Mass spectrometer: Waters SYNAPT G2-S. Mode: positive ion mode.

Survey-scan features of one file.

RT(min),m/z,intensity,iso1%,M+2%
4.45,254.069,4.4e4,11,-
4.45,130.065,2.5e4,-,-
4.45,238.105,9.6e3,-,-
4.45,210.080,9.2e3,-,-
4.45,230.097,6.9e3,-,-
4.45,360.054,3.6e3,-,-
4.45,290.090,3.5e3,-,-
4.47,384.027,8.4e3,-,-
4.47,175.148,6.4e3,-,-
4.47,228.090,5.5e3,-,-
4.47,238.884,4.0e3,-,-
4.49,593.325,1.2e4,-,-
4.49,162.949,8.0e3,-,-
4.49,193.053,7.0e3,-,-
4.49,367.149,5.0e3,-,-
4.51,416.263,2.5e4,29,-
4.51,242.920,1.3e4,-,-
4.51,158.927,1.3e4,-,-
4.51,588.407,1.2e4,-,-
4.51,404.140,9.6e3,-,-
4.51,510.513,9.5e3,54,-
4.51,510.763,8.2e3,-,-
4.51,219.896,5.9e3,-,-
4.51,260.931,5.5e3,-,-
4.51,207.069,4.9e3,-,-
4.51,680.346,3.7e3,-,-
4.52,413.213,2.4e4,22,-
4.52,687.374,7.7e3,-,-
4.52,506.506,4.7e3,-,-
4.54,427.163,2.9e4,-,-
4.54,383.167,2.0e4,-,-
4.54,411.197,1.4e4,-,-
4.54,177.164,1.2e4,-,-
4.54,121.101,7.8e3,-,-
4.54,285.101,7.0e3,-,-
4.54,279.090,7.0e3,-,-
4.54,689.333,7.0e3,37,-
4.54,267.103,4.9e3,-,-
4.54,336.161,4.2e3,-,-
4.54,135.117,3.8e3,-,-
4.54,295.191,3.5e3,-,-
4.56,509.255,6.6e4,25,13
4.56,525.229,2.7e4,24,-
4.56,673.359,2.0e4,35,-
4.56,131.974,1.1e4,-,-
4.56,504.300,1.1e4,-,-
4.56,413.178,6.4e3,-,-
4.56,655.349,6.1e3,40,-
4.56,320.897,5.7e3,-,-
4.56,429.143,5.5e3,-,-
4.56,191.940,4.5e3,-,-
4.56,244.917,4.3e3,-,-
4.56,668.404,4.2e3,-,-
4.56,348.175,4.0e3,-,-
4.57,174.899,5.5e3,-,-
4.57,258.937,5.1e3,-,-
4.57,374.984,4.4e3,-,-
4.59,315.156,4.5e4,-,-
4.59,229.074,3.9e4,-,-
4.59,591.357,3.3e4,-,-
4.59,318.164,2.1e4,-,-
4.59,193.053,2.0e4,-,-
4.59,341.022,1.4e4,-,-
4.59,86.097,1.3e4,-,-
4.59,215.086,1.2e4,-,-
4.59,247.085,8.0e3,-,-
4.59,151.007,6.1e3,-,-
4.59,319.044,4.9e3,-,-
4.59,216.138,4.9e3,-,-
4.59,252.090,4.8e3,-,-
4.59,169.017,4.7e3,-,-
4.59,235.093,3.8e3,-,-
4.59,215.059,3.7e3,-,-
4.61,410.181,4.0e3,-,-
4.61,465.265,4.0e3,-,-
4.63,234.043,3.5e4,-,-
4.63,627.318,2.4e4,35,-
4.63,276.090,2.1e4,22,-
4.63,387.131,2.0e4,-,-
4.63,278.136,1.5e4,-,-
4.63,243.090,1.2e4,-,-
4.63,294.101,1.2e4,-,-
4.63,403.126,1.2e4,-,-
4.63,266.138,1.1e4,-,-
4.63,371.166,1.1e4,-,-
4.63,252.054,1.1e4,-,-
4.63,163.112,8.8e3,-,-
4.63,387.161,7.5e3,-,-
4.63,643.291,7.5e3,-,-
4.63,389.137,7.5e3,-,-
4.63,149.096,6.2e3,-,-
4.63,202.894,3.6e3,-,-
4.64,225.079,1.5e4,-,-
4.64,261.100,4.4e3,-,-
4.66,226.075,2.2e4,-,-
4.66,200.096,1.4e4,-,-
4.66,244.085,1.2e4,-,-
4.68,412.195,1.4e4,-,-
4.68,355.134,5.5e3,-,-
4.68,457.079,4.2e3,-,-
4.69,245.069,7.2e4,11,-
4.69,415.163,6.6e4,-,-
4.69,311.011,3.4e4,-,-
4.69,309.057,1.7e4,-,-
4.69,181.054,1.4e4,-,-
4.69,139.007,1.3e4,-,-
4.69,185.075,1.3e4,-,-
4.69,289.033,1.3e4,-,-
4.69,243.031,1.2e4,-,-
4.69,263.080,1.2e4,-,-
4.69,367.010,1.1e4,-,-
4.69,157.017,1.1e4,-,-
4.69,229.154,1.1e4,-,-
4.69,231.080,1.1e4,-,-
4.69,268.085,1.0e4,-,-
4.69,175.028,9.7e3,-,-
4.69,250.075,9.4e3,-,-
4.69,326.983,9.4e3,-,-
4.69,329.021,9.4e3,-,-
4.69,291.047,9.3e3,-,-
4.69,287.038,9.2e3,-,-
4.69,199.064,8.7e3,-,-
4.69,383.164,8.7e3,-,-
4.69,284.057,7.8e3,-,-
4.69,315.033,7.1e3,-,-
4.69,261.041,6.7e3,-,-
4.69,317.028,6.5e3,-,-
4.69,706.841,6.0e3,-,-
4.69,215.037,5.4e3,-,-
4.69,231.052,4.3e3,-,-
4.69,391.228,4.2e3,-,-
4.69,211.081,4.0e3,-,-
4.69,124.991,3.6e3,-,-
4.71,717.382,1.7e4,-,-
4.71,213.070,7.7e3,-,-
4.71,699.371,4.1e3,-,-
4.73,254.096,7.0e3,-,-
4.73,604.632,5.2e3,114,-
4.73,331.171,4.0e3,-,-
4.76,372.235,2.4e4,-,-
4.76,268.920,1.5e4,-,-
4.76,232.927,1.1e4,-,-
4.76,230.889,8.3e3,-,-
4.76,164.944,7.3e3,-,-
4.76,125.095,5.6e3,-,-
4.76,549.623,4.7e3,91,-
4.76,132.928,3.5e3,-,-
4.77,553.276,6.5e4,27,15
4.77,569.250,2.7e4,-,-
4.77,539.297,1.5e4,-,-
4.77,357.184,1.3e4,-,-
4.77,548.321,1.3e4,-,-
4.77,188.917,1.2e4,-,-
4.77,292.071,1.0e4,-,-
4.77,573.636,8.0e3,-,-
4.77,429.181,6.3e3,-,-
4.77,525.789,4.5e3,-,-
4.77,733.350,4.2e3,-,-
4.79,297.612,1.7e4,52,-
4.79,316.586,1.5e4,-,-
4.79,481.133,1.3e4,-,-
4.79,594.216,1.2e4,-,-
4.79,397.182,8.1e3,-,-
4.79,425.176,7.6e3,-,-
4.79,384.074,7.2e3,-,-
4.79,578.250,4.7e3,-,-
4.79,318.902,3.8e3,-,-
4.81,671.337,2.0e4,24,-
4.81,518.269,1.8e4,81,-
4.81,615.975,7.0e3,-,-
4.81,687.310,6.0e3,-,-
4.81,311.113,4.8e3,-,-
4.81,171.031,4.5e3,-,-
4.81,509.287,3.9e3,-,-
4.81,346.895,3.8e3,-,-
4.83,245.093,4.9e4,-,-
4.83,120.023,3.9e4,-,-
4.83,225.077,8.8e3,-,-
4.83,198.939,3.6e3,-,-
4.84,239.056,2.7e4,14,-
4.84,425.143,1.5e4,-,-
4.84,409.177,1.1e4,20,-
4.84,237.041,1.0e4,-,-
4.84,175.146,6.5e3,-,-
4.84,383.163,5.3e3,-,-
4.84,133.100,5.2e3,-,-
4.84,399.128,5.1e3,-,-
4.84,274.893,4.4e3,-,-
4.84,255.051,4.2e3,-,-
4.84,266.093,3.7e3,-,-
4.86,777.377,6.9e3,-,-
4.86,224.909,4.0e3,-,-
4.86,420.131,3.9e3,-,-
4.88,292.148,3.0e4,-,-
4.88,328.006,2.8e4,-,-
4.88,344.239,2.3e4,-,-
4.88,761.402,1.5e4,51,-
4.88,222.041,1.3e4,-,-
4.88,177.126,1.2e4,-,-
4.88,250.136,8.6e3,-,-
